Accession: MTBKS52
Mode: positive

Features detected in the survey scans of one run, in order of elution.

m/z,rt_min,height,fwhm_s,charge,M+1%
1209.363,0.93,7.9e1,2,-,-
885.251,0.93,7.7e1,2,1,43
217.127,0.93,6.3e1,2,-,-
152.058,0.93,5.9e1,3,-,-
112.050,0.93,5.6e1,2,-,-
259.085,0.93,5.3e1,3,-,-
677.180,0.93,5.3e1,3,-,-
109.028,0.93,4.8e1,3,-,-
115.040,0.93,3.9e1,4,-,-
337.083,0.93,3.9e1,3,-,-
1192.371,0.93,3.7e1,2,-,-
157.012,0.93,3.5e1,5,-,-
106.052,0.93,2.1e1,5,-,-
279.046,0.94,7.9e1,4,-,-
1578.486,0.94,7.3e1,3,1,96
783.217,0.94,6.6e1,3,-,-
322.085,0.94,4.8e1,4,-,-
1407.934,0.94,4.6e1,3,-,-
1570.480,0.94,3.8e1,3,-,-
189.040,0.94,3.4e1,7,-,-
1551.985,0.94,1.9e1,3,-,-
382.317,0.95,7.8e1,4,-,-
514.125,0.95,6.8e1,4,-,-
712.189,0.95,6.2e1,3,-,-
558.081,0.95,5.9e1,4,-,-
462.189,0.95,5.8e1,4,-,-
133.061,0.95,4.4e1,9,-,-
451.051,0.95,3.1e1,5,-,-
149.063,0.95,2.4e1,5,-,-
229.156,0.96,7.3e1,3,-,-
354.100,0.96,4.6e1,3,-,-
673.181,0.96,4.0e1,4,-,-
614.165,0.96,3.2e1,3,-,-
1139.235,0.96,6.6e1,7,-,-
278.037,0.96,2.4e1,8,-,-
499.109,0.97,5.1e1,4,1,42
169.013,0.98,7.3e1,3,-,-
965.177,0.98,5.3e1,2,-,-
569.120,0.98,4.8e1,3,-,-
897.072,0.98,3.2e1,4,-,-
143.035,0.98,2.1e1,4,-,-
227.017,0.99,5.8e1,3,-,-
758.992,0.99,3.0e1,4,-,-
1065.304,0.99,2.9e1,5,-,-
911.234,0.99,2.7e1,4,-,-
1239.186,1.00,5.5e1,5,-,-
511.116,1.01,2.6e1,2,-,-
805.185,1.01,4.5e1,8,-,-
553.054,1.01,3.8e1,9,-,-
1202.238,1.01,2.8e1,5,-,-
463.052,1.01,2.4e1,4,-,-
843.150,1.02,4.3e1,5,-,-
509.023,1.02,2.7e1,9,-,-
799.128,1.03,3.9e1,8,-,-
433.020,1.03,2.4e1,6,-,-
776.118,1.04,4.6e1,4,-,-
495.027,1.04,3.3e1,6,-,-
463.062,1.05,3.0e1,3,1,37
775.139,1.05,2.1e1,7,-,-
396.036,1.06,5.6e1,24,-,-
837.143,1.06,2.7e1,6,-,-
275.994,1.07,4.7e1,15,-,-
463.069,1.09,2.5e1,7,-,-
490.185,1.10,3.2e1,4,-,-
210.944,1.10,1.8e1,3,-,-
291.024,1.12,2.1e1,6,-,-
265.013,1.14,3.4e1,6,-,-
165.057,1.15,3.9e1,19,-,-
123.044,1.18,3.5e1,6,-,-
189.042,1.18,2.3e1,4,-,-
495.014,1.18,2.3e1,8,-,-
139.041,1.19,2.7e1,4,-,-
139.004,1.19,2.2e1,3,-,-
589.077,1.19,1.9e1,3,-,-
543.128,1.22,6.0e1,4,-,-
314.079,1.22,2.0e1,5,-,-
141.960,1.22,1.9e1,7,-,-
102.053,1.22,1.8e1,4,-,-
397.048,1.23,2.5e1,4,-,-
325.044,1.23,5.4e1,4,-,-
277.113,1.23,3.6e1,4,-,-
393.984,1.24,2.0e1,5,-,-
544.066,1.25,2.0e1,4,-,-
589.065,1.27,3.3e1,11,-,-
397.043,1.29,1.9e1,4,-,-
514.133,1.31,5.3e1,5,-,-
152.058,1.32,7.1e1,4,-,-
460.204,1.32,6.5e1,5,-,-
544.081,1.32,3.0e1,7,-,-
115.040,1.32,2.7e1,8,-,-
356.153,1.33,4.6e1,2,-,-
486.114,1.33,4.2e1,2,-,-
101.024,1.33,2.9e1,4,-,-
217.130,1.34,7.7e1,2,-,-
112.049,1.34,3.1e1,2,-,-
130.090,1.34,2.8e1,3,-,-
215.015,1.34,2.8e1,5,-,-
230.989,1.35,3.7e1,6,-,-
393.983,1.35,2.9e1,2,-,-
451.046,1.35,2.2e1,3,-,-
165.054,1.37,4.7e1,5,-,-
230.997,1.37,3.9e1,7,-,-
419.957,1.40,2.6e1,5,-,-
123.047,1.41,5.9e1,8,-,-
175.025,1.41,2.4e1,6,-,-
104.054,1.44,4.7e1,5,-,-
141.961,1.45,2.6e1,6,-,-
134.043,1.45,2.4e1,6,-,-
419.966,1.46,4.3e1,5,-,-
143.036,1.47,3.3e1,4,-,-
308.091,1.47,2.3e1,6,-,-
185.011,1.49,2.9e1,5,-,-
143.034,1.50,7.5e1,4,-,-
141.017,1.50,6.3e1,6,-,-
187.024,1.50,2.2e1,4,-,-
125.022,1.51,7.3e1,5,1,6
450.988,1.51,7.0e1,4,1,43
141.020,1.51,6.8e1,4,-,-
462.980,1.51,6.1e1,3,1,26
405.987,1.51,5.0e1,4,-,-
222.062,1.51,4.5e1,4,-,-
228.052,1.51,3.5e1,4,-,-
123.007,1.51,3.1e1,4,-,-
447.001,1.51,3.0e1,3,-,-
409.017,1.51,3.8e1,5,-,-
247.127,1.51,3.3e1,3,-,-
391.978,1.51,3.1e1,5,-,-
431.935,1.51,2.0e1,4,-,-
439.993,1.52,5.5e1,4,-,-
157.016,1.52,5.4e1,16,-,-
175.027,1.52,3.0e1,6,-,-
189.124,1.52,2.5e1,3,-,-
588.063,1.52,2.3e1,7,-,-
157.013,1.53,6.7e1,7,-,-
263.956,1.53,3.0e1,7,-,-
230.988,1.54,7.1e1,3,-,-
407.029,1.54,4.9e1,3,-,-
147.032,1.54,3.3e1,6,-,-
248.030,1.54,2.5e1,4,-,-
589.067,1.55,3.7e1,7,-,-
229.153,1.56,4.6e1,4,-,-
382.016,1.56,2.4e1,3,-,-
382.077,1.56,2.1e1,5,-,-
158.963,1.59,2.3e1,3,-,-
139.007,1.60,3.9e1,4,-,-
130.971,1.62,2.3e1,3,-,-
166.066,1.64,2.5e1,8,-,-
129.025,1.64,1.9e1,6,-,-
211.966,1.66,2.3e1,4,-,-
139.004,1.67,2.5e1,8,-,-
229.158,1.67,2.7e1,4,-,-
148.057,1.67,2.4e1,4,-,-
365.104,1.68,3.4e1,10,-,-
524.194,1.68,2.1e1,6,-,-
158.961,1.70,2.7e1,6,-,-
141.960,1.72,4.8e1,19,-,-
275.994,1.73,1.8e1,8,-,-
127.041,1.75,2.1e1,14,-,-
170.080,1.75,2.0e1,4,-,-
348.067,1.78,4.5e1,5,-,-
104.109,1.78,1.9e1,2,-,-
124.050,1.79,2.9e1,8,-,-
130.966,1.80,2.2e1,8,-,-
524.201,1.81,3.2e1,8,-,-
696.072,1.82,5.3e1,3,1,46
158.964,1.82,3.5e1,10,-,-
128.953,1.82,2.6e1,15,-,-
385.092,1.83,6.1e1,3,-,-
148.057,1.83,2.5e1,3,-,-
816.276,1.83,3.7e1,4,-,-
313.567,1.83,2.7e1,4,2,33
338.096,1.83,2.1e1,5,-,-
229.155,1.84,7.5e1,5,-,-
130.970,1.84,1.9e1,6,-,-
524.194,1.88,5.0e1,5,-,-
205.120,1.88,2.7e1,3,-,-
666.070,1.89,7.3e1,3,-,-
290.983,1.89,3.7e1,5,-,-
119.048,1.89,7.0e1,4,-,-
538.136,1.89,6.8e1,3,-,-
298.565,1.89,4.4e1,4,2,23
275.559,1.89,3.4e1,4,-,-
290.139,1.89,3.4e1,5,-,-
289.975,1.90,7.3e1,5,-,-
152.056,1.90,5.9e1,4,-,-
259.041,1.91,6.2e1,3,-,-
219.136,1.91,3.4e1,3,-,-
328.153,1.91,2.8e1,3,-,-
241.157,1.92,6.4e1,7,-,-
221.091,1.92,2.8e1,5,-,-
233.147,1.92,2.7e1,3,-,-
170.047,1.93,6.3e1,4,-,-
247.131,1.93,4.4e1,4,-,-
142.050,1.94,2.8e1,4,-,-
169.013,1.94,6.3e1,4,-,-
133.107,1.97,4.5e1,4,-,-
462.260,1.98,1.9e1,3,-,-
270.107,1.99,6.9e1,4,-,-
260.160,1.99,4.8e1,6,-,-
241.158,2.00,4.7e1,6,-,-
219.132,2.00,3.5e1,3,-,-
165.060,2.00,2.0e1,4,-,-
130.968,2.01,3.1e1,8,-,-
158.966,2.01,3.1e1,6,-,-
311.127,2.02,3.2e1,5,-,-
260.195,2.03,2.4e1,2,-,-
780.318,2.04,4.7e1,4,-,-
288.201,2.04,2.5e1,5,-,-
261.057,2.05,3.0e1,4,-,-
474.218,2.05,3.0e1,3,-,-
116.070,2.05,3.0e1,5,-,-
258.150,2.05,2.4e1,4,-,-
133.107,2.06,7.2e1,5,1,13
186.078,2.07,2.4e1,6,-,-
137.049,2.07,2.4e1,4,-,-
239.102,2.09,2.7e1,3,-,-
128.954,2.10,3.2e1,14,-,-
326.182,2.11,2.0e1,3,-,-
184.062,2.12,4.6e1,3,-,-
246.144,2.12,1.9e1,4,-,-
334.163,2.14,4.2e1,5,-,-
464.080,2.16,7.5e1,5,-,-
478.109,2.17,4.9e1,4,-,-
123.043,2.17,1.9e1,5,-,-
481.105,2.18,2.8e1,6,-,-
568.138,2.21,6.3e1,3,-,-
141.960,2.21,3.7e1,22,-,-
481.098,2.21,2.9e1,3,-,-
150.055,2.22,2.7e1,3,-,-
269.116,2.25,3.4e1,4,-,-
160.075,2.27,3.6e1,5,-,-
358.209,2.27,2.1e1,3,-,-
275.109,2.27,6.1e1,5,-,-
203.139,2.27,5.7e1,3,-,-
239.102,2.28,2.5e1,4,-,-
323.072,2.28,2.2e1,4,-,-
296.133,2.28,2.0e1,4,-,-
166.086,2.29,1.9e1,11,-,-
130.965,2.30,3.2e1,3,-,-
303.151,2.30,2.2e1,4,-,-
347.195,2.30,1.9e1,3,-,-
186.958,2.32,2.0e1,9,-,-
189.125,2.33,6.2e1,3,-,-
286.140,2.33,4.5e1,3,-,-
243.047,2.35,1.9e1,5,-,-
374.108,2.37,5.3e1,3,-,-
179.048,2.37,5.2e1,3,-,-
162.024,2.37,1.9e1,4,-,-
215.139,2.38,3.2e1,11,-,-
141.960,2.38,3.4e1,26,-,-
217.156,2.39,7.2e1,2,-,-
113.964,2.39,4.8e1,76,-,-
162.022,2.40,1.9e1,4,-,-
111.022,2.42,2.2e1,3,-,-
321.091,2.43,3.0e1,4,-,-
169.050,2.46,3.5e1,4,-,-
128.953,2.47,3.7e1,17,-,-
116.071,2.50,2.5e1,4,-,-
279.101,2.52,4.3e1,4,-,-
149.061,2.55,4.4e1,4,-,-
107.048,2.55,2.3e1,3,-,-
103.054,2.55,6.0e1,3,-,-
322.208,2.55,4.6e1,3,-,-
534.219,2.55,2.5e1,4,-,-
434.156,2.56,4.7e1,3,-,-
746.376,2.57,2.1e1,6,-,-
137.060,2.59,6.3e1,3,-,-
379.156,2.59,6.0e1,3,-,-
344.082,2.60,5.2e1,3,-,-
348.178,2.60,2.0e1,3,-,-
434.161,2.60,6.3e1,4,-,-
745.367,2.60,5.1e1,5,-,-
128.955,2.60,3.3e1,7,-,-
186.956,2.60,1.8e1,6,-,-
206.046,2.62,4.9e1,3,-,-
332.185,2.63,3.2e1,2,-,-
252.073,2.64,3.4e1,3,-,-
317.182,2.64,3.1e1,2,-,-
384.012,2.64,1.9e1,5,-,-
169.053,2.65,3.6e1,4,-,-
371.002,2.65,3.0e1,4,-,-
370.002,2.66,6.3e1,3,-,-
249.123,2.66,3.3e1,3,-,-
137.025,2.66,2.2e1,4,-,-
227.104,2.67,2.8e1,4,-,-
157.134,2.67,2.6e1,4,-,-
441.156,2.70,4.9e1,4,-,-
130.968,2.71,4.3e1,70,-,-
422.158,2.71,4.2e1,3,-,-
202.110,2.71,5.1e1,4,-,-
173.129,2.73,3.7e1,3,-,-
319.139,2.77,2.0e1,7,-,-
516.230,2.77,3.2e1,8,-,-
322.209,2.79,4.6e1,4,-,-
243.138,2.79,3.5e1,4,-,-
128.953,2.82,3.7e1,18,-,-
158.962,2.83,6.9e1,47,-,-
159.030,2.86,4.3e1,3,-,-
132.103,2.86,3.1e1,4,-,-
189.123,2.88,4.9e1,3,-,-
186.961,2.88,2.4e1,8,-,-
231.171,2.90,6.7e1,2,-,-
344.182,2.91,2.2e1,4,-,-
111.018,2.91,2.0e1,8,-,-
342.209,2.93,7.0e1,3,-,-
243.135,2.93,7.2e1,3,-,-
335.114,2.93,4.9e1,4,-,-
350.065,2.93,3.4e1,3,-,-
135.101,2.93,2.5e1,3,-,-
332.220,2.97,3.0e1,4,-,-
314.095,3.04,1.9e1,4,-,-
302.211,3.05,3.0e1,3,-,-
523.103,3.05,2.8e1,2,-,-
259.040,3.08,2.4e1,3,-,-
450.149,3.09,2.0e1,5,-,-
236.150,3.10,4.8e1,4,-,-
111.021,3.13,2.2e1,6,-,-
265.152,3.14,4.1e1,4,-,-
886.218,3.15,5.0e1,2,1,45
700.150,3.15,3.5e1,5,-,-
186.956,3.16,2.0e1,4,-,-
303.143,3.19,2.7e1,4,-,-
146.062,3.20,6.2e1,3,-,-
209.091,3.20,2.5e1,3,-,-
140.046,3.22,2.2e1,3,-,-
165.056,3.22,2.1e1,2,-,-
249.077,3.23,4.7e1,2,-,-
177.055,3.23,1.9e1,3,-,-
267.135,3.24,4.2e1,2,-,-
166.088,3.25,2.5e1,3,-,-
158.962,3.26,7.6e1,57,-,-
727.207,3.28,5.4e1,3,-,-
374.231,3.31,4.3e1,2,-,-
141.960,3.31,3.2e1,17,-,-
359.230,3.31,5.8e1,3,-,-
441.099,3.32,6.4e1,2,-,-
277.115,3.32,2.2e1,4,-,-
222.118,3.35,2.5e1,5,-,-
573.257,3.36,8.0e1,3,-,-
730.163,3.36,4.3e1,3,-,-
263.144,3.37,3.3e1,2,-,-
581.148,3.37,5.6e1,6,1,38
190.050,3.38,5.8e1,3,-,-
552.249,3.41,3.3e1,3,-,-
600.168,3.41,2.5e1,4,1,40
259.113,3.42,3.0e1,7,-,-
341.136,3.42,1.9e1,4,-,-
113.965,3.43,4.6e1,27,-,-
111.021,3.43,2.1e1,17,-,-
279.137,3.48,3.1e1,3,-,-
583.167,3.50,3.7e1,3,-,-
186.959,3.51,2.1e1,19,-,-
612.159,3.52,4.5e1,3,-,-
259.106,3.52,2.8e1,5,-,-
130.969,3.53,3.9e1,7,-,-
457.110,3.54,4.8e1,4,-,-
397.146,3.54,2.4e1,4,-,-
163.097,3.55,7.1e1,3,-,-
594.800,3.55,6.2e1,3,2,73
370.206,3.55,3.6e1,3,-,-
379.066,3.55,2.6e1,3,-,-
117.090,3.56,7.0e1,3,-,-
127.074,3.56,6.4e1,3,-,-
743.203,3.56,4.9e1,2,-,-
780.144,3.56,1.8e1,3,-,-
377.181,3.58,4.9e1,5,-,-
128.953,3.59,4.0e1,19,-,-
295.125,3.59,4.8e1,4,-,-
693.079,3.59,3.6e1,5,-,-
597.141,3.60,3.1e1,4,-,-
619.102,3.60,3.1e1,4,1,36
1763.424,3.60,2.3e1,2,-,-
1214.212,3.61,7.7e1,3,-,-
607.600,3.61,4.7e1,4,-,-
634.062,3.61,4.6e1,3,-,-
681.067,3.61,3.5e1,3,-,-
680.061,3.61,2.9e1,3,-,-
427.158,3.62,3.6e1,3,-,-
436.175,3.64,7.5e1,11,1,35
391.100,3.64,4.2e1,4,-,-
369.115,3.65,2.6e1,3,-,-
467.115,3.67,7.1e1,4,-,-
565.156,3.67,2.3e1,5,-,-
111.021,3.67,2.3e1,11,-,-
449.106,3.68,8.0e1,5,-,-
191.144,3.69,5.0e1,2,-,-
147.116,3.69,2.3e1,4,-,-
147.045,3.70,5.4e1,3,-,-
773.213,3.70,4.4e1,4,-,-
383.150,3.70,1.9e1,3,-,-
406.168,3.71,4.8e1,4,-,-
621.222,3.72,4.2e1,3,-,-
420.253,3.74,2.2e1,3,-,-
130.968,3.75,4.4e1,14,-,-
186.959,3.75,2.5e1,6,-,-
667.845,3.75,2.7e1,5,2,78
245.187,3.77,3.2e1,4,-,-
265.156,3.78,6.9e1,3,-,-
452.170,3.78,5.0e1,3,-,-
675.091,3.79,2.7e1,4,-,-
